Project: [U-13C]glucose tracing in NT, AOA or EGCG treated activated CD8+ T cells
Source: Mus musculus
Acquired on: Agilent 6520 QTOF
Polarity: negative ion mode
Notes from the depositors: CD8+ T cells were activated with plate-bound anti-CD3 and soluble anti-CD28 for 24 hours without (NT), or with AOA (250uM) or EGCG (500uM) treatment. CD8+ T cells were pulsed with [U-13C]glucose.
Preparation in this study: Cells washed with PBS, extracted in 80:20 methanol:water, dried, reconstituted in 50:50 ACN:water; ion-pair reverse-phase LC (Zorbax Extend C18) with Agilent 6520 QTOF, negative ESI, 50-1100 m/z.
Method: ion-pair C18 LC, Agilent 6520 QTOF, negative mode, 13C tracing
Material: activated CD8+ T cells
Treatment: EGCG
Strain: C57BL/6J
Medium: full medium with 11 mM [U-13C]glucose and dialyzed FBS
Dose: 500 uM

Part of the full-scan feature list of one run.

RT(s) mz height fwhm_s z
82 149.994 1.9e4 2 -
84 197.807 6.6e3 2 -
84 195.810 5.4e3 2 -
84 149.994 2.9e4 3 1
84 248.972 2.3e4 26 1
85 388.156 6.9e3 2 1
90 248.972 1.1e5 4 1
90 315.009 7.3e3 4 1
91 113.989 7.6e3 19 -
93 253.144 1.1e4 2 1
93 182.989 6.1e3 10 -
93 296.986 7.3e3 10 -
94 149.994 1.7e4 8 1
94 121.029 1.0e4 1 1
96 376.998 5.5e3 2 1
96 129.055 1.3e5 2 1
97 248.973 2.1e4 2 -
97 115.039 7.8e3 1 -
97 226.995 1.0e4 2 1
97 209.004 6.9e3 2 1
97 241.009 5.1e3 3 1
97 194.991 4.8e3 2 -
98 162.998 4.9e3 1 -
98 176.998 1.1e4 1 -
99 149.994 1.2e4 2 -
100 248.973 3.5e4 2 -
100 137.024 1.1e4 3 1
101 373.007 5.2e3 3 -
101 341.003 8.0e3 2 -
101 358.997 6.6e3 2 1
101 391.001 4.5e3 3 -
101 308.998 1.1e4 2 1
101 244.995 7.1e3 1 -
101 294.988 5.9e3 1 -
101 323.009 5.8e3 3 1
101 225.014 9.9e3 2 -
101 291.006 7.8e3 3 1
102 214.989 4.7e3 2 -
102 276.993 8.5e3 3 -
102 241.007 4.8e3 6 -
102 127.001 6.3e3 2 -
103 259.000 9.5e3 3 1
103 92.995 6.0e3 2 -
103 244.988 9.2e3 4 -
103 180.989 5.1e3 5 -
104 226.994 1.0e4 6 -
104 269.138 6.4e3 2 1
106 131.071 9.3e3 2 1
107 143.034 9.4e3 2 1
107 68.996 8.3e4 19 -
107 112.986 3.3e5 19 -
107 165.019 4.4e4 1 1
108 117.055 6.1e3 1 -
108 192.049 7.2e4 1 1
108 333.091 5.0e4 1 1
108 149.994 4.8e4 1 1
108 289.101 3.0e4 1 1
108 248.973 1.8e5 1 1
108 103.040 1.4e4 1 -
108 326.996 7.6e3 1 -
108 358.999 7.3e3 1 -
108 274.997 6.9e3 2 -
108 351.003 6.8e3 2 -
108 341.003 6.8e3 1 -
108 354.999 6.2e3 1 -
108 318.997 6.2e3 1 -
108 232.993 6.1e3 1 -
108 307.001 6.0e3 2 -
108 301.002 5.9e3 2 -
108 329.001 5.8e3 2 -
108 262.994 5.6e3 1 -
108 315.000 5.5e3 1 -
108 347.000 5.3e3 2 -
108 419.004 5.2e3 1 -
108 401.002 5.2e3 2 -
108 361.005 5.0e3 1 -
108 423.006 4.8e3 1 -
108 409.003 4.8e3 1 1
108 373.003 4.8e3 2 -
108 397.003 4.7e3 2 -
108 363.009 4.6e3 1 -
108 455.009 4.6e3 2 -
108 250.999 4.5e3 3 -
109 276.994 1.2e4 1 -
109 308.999 9.7e3 1 -
109 317.005 8.8e3 1 -
109 334.998 8.0e3 1 -
109 463.017 7.7e3 1 1
109 399.007 7.5e3 1 -
109 481.007 7.5e3 1 -
109 367.003 7.4e3 2 1
109 431.011 7.3e3 1 1
109 294.992 7.3e3 2 -
109 291.002 7.2e3 1 -
109 349.009 7.1e3 1 -
109 449.006 7.1e3 1 -
109 417.002 6.9e3 1 -
109 513.017 6.9e3 1 1
109 531.006 6.7e3 2 -
109 495.019 6.7e3 2 1
109 337.000 6.5e3 1 -
109 302.996 6.5e3 1 -
109 304.994 6.4e3 1 -
109 545.019 6.3e3 1 1
109 413.012 6.3e3 2 -
109 299.010 6.1e3 2 -
109 563.014 6.0e3 1 -
109 228.997 6.0e3 1 -
109 230.995 5.9e3 2 -
109 286.998 5.9e3 1 -
109 595.018 5.8e3 1 1
109 387.000 5.8e3 1 -
109 577.020 5.8e3 1 1
109 257.002 5.8e3 1 -
109 322.998 5.7e3 1 -
109 527.021 5.5e3 1 -
109 384.999 5.4e3 2 -
109 352.998 5.4e3 1 -
109 467.004 5.4e3 2 1
109 225.000 5.4e3 1 -
109 559.020 5.4e3 2 -
109 509.016 5.3e3 2 -
109 493.012 5.3e3 1 -
109 429.006 5.2e3 2 -
109 499.005 5.2e3 2 -
109 479.007 5.1e3 1 -
109 252.997 5.1e3 2 -
109 331.008 5.1e3 1 -
109 391.004 5.0e3 2 -
109 541.020 5.0e3 1 -
109 415.007 5.0e3 2 -
109 383.005 4.9e3 1 -
109 435.000 4.9e3 1 -
109 609.024 4.9e3 1 -
109 218.990 4.9e3 6 -
109 461.009 4.9e3 1 -
109 613.016 4.9e3 1 1
109 405.007 4.8e3 1 -
109 459.017 4.8e3 1 -
109 523.019 4.7e3 1 -
109 491.016 4.7e3 1 -
109 511.011 4.7e3 2 -
109 365.003 4.7e3 2 -
109 501.009 4.6e3 1 -
109 427.012 4.6e3 2 -
109 477.019 4.6e3 1 -
109 555.022 4.5e3 1 -
109 591.025 4.5e3 1 -
109 345.004 4.5e3 1 -
109 265.148 2.2e5 1 1
109 293.179 7.9e4 1 1
109 421.227 6.5e4 1 1
109 473.283 4.5e4 1 1
109 279.163 3.5e4 1 1
109 117.018 2.8e4 1 -
109 309.174 2.6e4 1 -
109 395.259 2.5e4 1 1
109 194.990 2.4e4 1 -
109 381.241 2.2e4 1 -
109 409.275 2.0e4 1 1
109 337.204 2.0e4 1 -
109 353.205 1.7e4 1 1
109 130.992 1.7e4 1 -
109 226.995 1.5e4 1 -
109 187.007 1.4e4 1 -
109 423.278 1.2e4 1 -
109 115.003 1.2e4 1 -
109 367.224 1.1e4 1 -
109 321.210 9.8e3 1 -
109 285.001 8.9e3 2 -
109 307.113 8.7e3 1 1
109 181.006 7.7e3 1 -
109 425.264 7.4e3 1 -
109 131.031 7.3e3 1 -
109 168.991 7.2e3 2 -
109 479.352 6.1e3 1 -
109 451.322 5.8e3 1 -
109 411.253 5.7e3 1 -
109 308.197 5.5e3 1 -
109 489.278 5.4e3 1 -
109 627.023 5.2e3 1 1
109 459.292 4.9e3 1 -
109 645.016 4.7e3 1 -
109 325.185 2.4e5 1 1
109 311.169 2.1e5 1 1
109 339.200 1.5e5 1 1
109 176.998 1.0e4 2 -
109 270.025 9.4e3 1 -
109 297.153 5.5e4 1 1
109 283.111 4.3e4 1 1
109 315.137 1.2e4 1 1
109 118.994 1.1e4 2 -
110 103.004 6.1e3 1 -
110 129.019 3.2e4 1 1
110 285.126 4.8e3 3 1
111 68.996 3.0e5 3 1
111 226.979 4.5e4 2 1
111 112.986 1.4e6 3 1
112 249.152 5.1e3 1 -
113 100.961 1.2e5 1 -
